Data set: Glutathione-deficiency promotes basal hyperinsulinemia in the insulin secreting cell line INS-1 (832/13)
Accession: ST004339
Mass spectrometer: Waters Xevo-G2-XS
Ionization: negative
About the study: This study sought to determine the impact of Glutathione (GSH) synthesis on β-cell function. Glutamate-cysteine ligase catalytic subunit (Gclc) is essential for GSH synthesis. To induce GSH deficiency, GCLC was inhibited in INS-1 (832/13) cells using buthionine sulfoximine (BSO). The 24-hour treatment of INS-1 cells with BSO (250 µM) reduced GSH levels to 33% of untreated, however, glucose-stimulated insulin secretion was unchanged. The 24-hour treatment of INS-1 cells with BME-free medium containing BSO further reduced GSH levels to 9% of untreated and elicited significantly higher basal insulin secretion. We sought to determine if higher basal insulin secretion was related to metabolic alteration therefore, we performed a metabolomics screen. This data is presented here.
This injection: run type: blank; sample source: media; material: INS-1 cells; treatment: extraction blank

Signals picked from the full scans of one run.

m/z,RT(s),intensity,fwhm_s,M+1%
476.278,170,4.0e3,3,-
554.540,170,3.9e3,2,-
542.301,170,3.8e3,6,-
284.090,170,5.4e3,6,-
730.178,170,4.5e3,8,36
262.084,170,3.8e3,4,-
492.309,170,3.7e3,5,32
312.089,170,8.9e3,20,-
275.936,170,5.2e3,3,-
470.142,170,4.7e3,52,-
444.138,170,4.3e3,16,-
552.288,171,4.1e3,5,-
533.300,171,1.3e4,5,16
255.232,171,6.8e3,3,-
480.531,171,4.7e3,3,-
268.095,171,4.7e3,5,-
706.173,171,3.8e3,6,33
699.496,172,6.5e3,24,47
466.138,172,6.0e3,57,-
344.973,172,5.4e3,13,-
431.148,172,8.2e3,57,-
444.137,172,4.1e3,18,-
526.292,172,1.1e4,5,32
157.035,173,8.6e3,5,-
234.929,173,8.1e3,20,20
500.278,173,2.6e4,4,26
471.137,173,6.6e3,59,-
432.311,173,5.6e3,3,-
344.076,173,3.8e3,20,-
329.190,174,6.2e3,3,-
516.287,174,4.3e3,4,37
254.081,174,3.9e3,5,-
466.293,174,3.9e3,5,-
346.935,175,5.7e3,32,-
355.918,175,3.9e3,30,-
330.918,175,2.1e4,33,26
199.953,175,1.7e4,39,-
314.905,175,1.2e4,42,-
313.907,175,7.5e3,41,-
278.934,175,7.3e3,4,-
266.996,175,6.8e3,24,-
478.292,175,1.7e4,6,29
379.908,175,1.4e4,30,-
242.962,175,1.4e4,16,-
200.951,175,1.1e4,39,-
430.151,175,6.9e3,15,-
277.936,175,6.4e3,5,-
405.905,175,5.5e3,28,-
304.926,175,4.9e3,39,-
448.948,175,4.2e3,36,-
260.073,175,4.1e3,9,-
483.880,175,4.1e3,32,-
277.186,175,3.9e3,7,-
302.929,176,3.7e4,31,-
301.931,176,1.6e4,33,-
406.901,176,8.3e3,32,-
362.894,176,7.4e3,31,-
241.964,176,6.8e3,15,-
484.878,176,6.2e3,31,41
606.328,176,5.2e3,2,-
345.939,176,4.1e3,30,-
254.209,176,4.0e3,9,-
361.898,176,3.9e3,30,-
380.905,176,3.0e4,32,25
508.915,176,4.1e3,32,-
356.914,176,7.9e3,27,-
197.956,176,3.5e4,40,-
276.930,176,3.3e4,42,20
275.933,176,7.3e3,17,-
554.315,177,8.4e3,1,-
224.104,177,8.3e3,8,-
382.903,177,5.4e3,32,-
329.921,177,5.3e3,32,-
344.975,177,7.9e3,30,-
604.313,177,7.8e3,2,33
476.278,177,2.5e4,4,25
578.301,177,1.2e4,2,34
528.308,177,1.2e4,2,31
255.212,177,6.8e3,11,-
268.098,177,4.6e3,12,-
580.313,178,1.2e4,2,30
303.928,178,6.6e3,38,-
307.109,178,3.5e4,3,19
659.467,178,6.7e3,27,-
229.134,178,4.3e3,3,-
506.323,179,4.3e4,2,25
335.125,179,4.2e3,9,-
556.314,179,4.5e4,2,24
282.956,179,1.1e4,11,-
224.951,179,5.1e3,5,-
348.067,180,1.1e4,16,21
234.929,180,7.4e3,6,-
261.134,180,5.0e3,4,-
544.317,180,4.4e3,3,32
248.970,180,1.0e4,2,-
344.072,180,3.6e3,2,-
346.069,181,3.6e4,14,16
306.098,181,1.2e4,9,-
245.092,181,1.9e4,10,-
285.127,182,4.9e3,4,-
224.104,182,4.6e3,6,-
310.092,182,2.3e4,14,-
368.998,182,5.0e3,18,-
266.802,182,3.7e3,31,-
268.799,183,6.0e3,26,-
291.203,183,5.5e3,5,-
249.125,183,5.4e3,4,-
326.964,183,4.2e3,32,-
343.977,183,3.8e3,13,-
232.922,184,2.1e4,4,-
96.958,184,4.9e3,58,-
500.275,184,8.4e3,3,31
257.924,185,3.8e4,36,-
404.941,185,1.2e4,35,-
277.933,185,5.7e3,5,-
440.871,185,5.7e3,42,35
302.096,185,4.8e3,6,-
260.069,185,4.4e3,4,-
314.098,185,4.3e3,3,-
256.958,185,3.9e3,12,-
259.921,185,2.7e4,35,-
260.919,185,1.7e4,37,-
318.887,185,7.3e3,35,-
272.113,185,1.4e4,8,-
282.956,185,1.2e4,9,-
234.926,185,7.4e3,19,-
148.075,185,4.8e3,3,-
266.080,185,4.7e3,4,-
260.073,185,4.5e3,3,-
265.046,186,1.6e4,17,-
242.962,187,7.7e3,5,-
403.944,187,6.3e3,34,-
346.932,187,3.8e3,3,-
476.278,187,9.0e3,2,27
270.797,187,4.0e3,18,-
441.239,187,3.7e3,4,-
295.105,188,1.0e4,20,-
286.127,188,3.8e3,4,-
221.994,188,5.6e3,22,-
233.926,188,3.9e3,13,-
262.084,189,6.5e3,3,-
277.929,189,5.2e3,9,-
232.922,189,2.1e4,3,16
192.066,189,7.8e3,3,-
328.080,189,5.6e3,3,-
256.958,190,5.3e3,2,-
277.186,190,4.3e3,3,-
235.077,190,8.2e3,3,-
288.101,191,1.6e4,3,-
311.102,191,9.6e3,1,-
235.074,191,8.8e3,7,-
164.070,191,5.8e3,3,17
345.086,191,8.9e3,8,-
381.201,192,4.2e3,4,-
327.265,192,1.1e4,5,21
299.971,193,6.0e3,21,-
282.956,193,1.2e4,12,-
253.204,193,5.6e3,4,-
368.995,193,4.3e3,3,-
336.898,194,1.4e4,35,24
255.212,194,3.2e4,3,-
353.132,194,5.3e3,2,24
277.186,194,1.9e4,3,-
275.178,194,3.7e3,1,-
276.184,195,1.1e4,3,-
233.926,195,4.6e3,4,-
629.156,195,7.6e3,8,35
265.049,195,2.9e4,3,12
369.000,196,4.6e3,4,-
473.142,196,1.7e4,3,31
156.041,196,8.2e3,6,-
325.004,196,4.3e3,37,-
256.962,197,7.4e3,8,-
151.025,197,5.5e3,6,-
172.097,197,3.7e3,3,-
312.105,197,5.5e3,7,-
329.074,197,2.1e4,3,23
368.997,197,4.2e3,7,-
260.073,198,4.8e3,7,-
479.104,198,2.0e4,6,25
411.313,198,1.5e4,2,-
478.104,198,4.4e3,6,-
203.081,198,4.4e3,2,-
242.959,198,3.9e3,2,-
401.124,198,5.1e3,6,-
377.137,198,4.5e3,7,-
387.165,199,9.6e3,3,-
231.076,199,9.6e3,3,15
241.073,199,4.5e3,5,-
388.105,199,1.0e4,3,-
390.105,199,3.7e3,3,-
308.140,199,2.2e4,3,21
353.131,199,1.8e4,4,15
256.958,199,8.9e3,7,-
290.069,200,5.1e3,6,24
360.934,200,9.8e3,29,-
276.103,200,9.4e3,6,-
256.089,200,8.0e3,2,-
317.200,200,4.0e3,2,-
277.107,200,1.5e4,4,-
